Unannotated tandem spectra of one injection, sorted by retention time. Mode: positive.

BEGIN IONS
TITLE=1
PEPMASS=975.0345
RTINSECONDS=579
158.9959 22
226.9971 91
228.0010 7
229.0002 5
294.9997 14
363.0002 70
430.9992 100
432.0056 7
499.0007 21
501.0034 6
567.0042 33
635.0057 21
703.0035 35
770.9938 10
772.0034 6
839.0009 11
907.0080 4
END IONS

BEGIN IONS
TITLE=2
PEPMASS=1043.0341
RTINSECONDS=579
158.9947 29
178.1432 10
201.0430 8
226.9976 98
228.0066 15
229.0016 11
294.9946 12
362.9961 53
363.9962 11
431.0018 100
432.0138 11
499.0020 42
499.0465 12
500.0205 12
566.9985 64
635.0048 34
636.0079 17
637.0100 10
703.0109 35
703.1510 9
771.0021 32
839.0026 17
872.9695 9
873.0136 14
907.0054 19
907.5063 10
908.0037 9
975.0264 15
END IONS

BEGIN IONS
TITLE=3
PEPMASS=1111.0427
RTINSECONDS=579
99.8548 4
158.9936 14
226.9981 100
287.0480 9
294.9971 13
362.9972 37
431.0029 38
432.0025 7
498.9972 13
567.0024 16
567.9987 5
635.0010 8
702.9980 12
770.9862 6
777.0168 4
975.0068 5
END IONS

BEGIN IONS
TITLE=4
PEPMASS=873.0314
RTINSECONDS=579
89.8734 7
90.9945 7
158.9966 20
226.9969 100
228.0021 11
228.0276 8
232.9092 8
362.9987 75
363.0525 10
364.0066 10
365.0217 9
402.0276 9
431.0009 41
431.9875 12
470.0196 8
498.9955 12
530.1135 10
567.0031 14
606.0284 12
635.0151 19
703.0018 30
768.3162 9
771.0034 14
790.8585 9
820.1096 8
825.0203 9
869.8077 8
871.2312 7
END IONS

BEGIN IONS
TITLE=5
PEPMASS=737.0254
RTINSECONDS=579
90.9917 9
142.9720 7
158.9943 57
160.0020 9
161.0031 7
199.1190 6
226.9973 100
227.9969 11
229.0317 6
273.0666 6
284.0720 6
295.0387 9
329.2931 6
352.1137 6
362.9978 25
363.9943 9
430.9999 16
481.2198 6
567.0046 14
567.0436 7
569.0011 6
635.0128 8
695.0642 6
706.2604 9
708.2859 7
718.3559 8
720.3720 7
734.1544 6
END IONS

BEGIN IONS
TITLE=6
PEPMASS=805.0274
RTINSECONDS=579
148.0767 8
158.9940 17
161.0107 6
226.9972 100
227.9963 12
272.9417 7
278.2203 8
295.2061 6
362.9980 32
373.3358 6
414.8963 7
431.0044 35
499.0041 18
503.0067 7
566.9988 15
624.8896 6
675.7908 7
692.7959 7
703.0025 11
719.9718 7
767.1646 7
767.4675 7
770.6882 9
770.9997 13
800.8049 7
801.6830 7
802.7476 11
803.2886 9
END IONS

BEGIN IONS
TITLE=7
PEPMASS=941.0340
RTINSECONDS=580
158.9943 20
159.9953 8
199.0012 9
226.9956 100
260.9886 8
362.9994 31
427.3426 9
429.1038 14
431.0022 45
493.9803 8
498.9983 18
511.2376 9
566.9907 14
567.0099 11
567.0203 15
575.9191 8
606.0118 13
634.9995 19
674.0550 10
703.0005 9
703.0104 12
770.9948 12
805.0367 9
835.0809 9
839.0314 16
906.6498 8
907.0930 9
923.6324 9
END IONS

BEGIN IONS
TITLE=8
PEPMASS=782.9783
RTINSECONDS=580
130.0183 17
159.0011 16
160.0035 15
184.1314 16
216.9491 15
227.0104 100
242.9824 15
262.9492 28
264.9654 25
265.0852 15
283.0919 15
285.3315 17
306.9688 39
310.9693 16
317.6858 19
348.9854 16
392.2476 16
444.2143 16
448.0324 17
548.9310 17
611.2612 18
640.5687 19
675.5825 19
681.5761 15
689.2556 16
701.3688 16
765.6402 16
779.8419 16
END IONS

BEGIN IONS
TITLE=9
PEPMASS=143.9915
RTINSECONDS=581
56.9061 10
63.9383 10
70.0256 7
74.0355 7
80.0958 7
98.9833 11
99.9532 9
100.9857 10
103.9818 65
104.1192 5
104.9820 8
105.9793 11
114.9833 10
117.0030 20
121.9963 41
123.9989 10
126.9975 12
131.9953 100
END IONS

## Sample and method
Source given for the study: LapTop
Instrument: maXis
Study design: 47 runs from 96-well plate positions, measured on a maXis instrument.
Study: LapTop v2
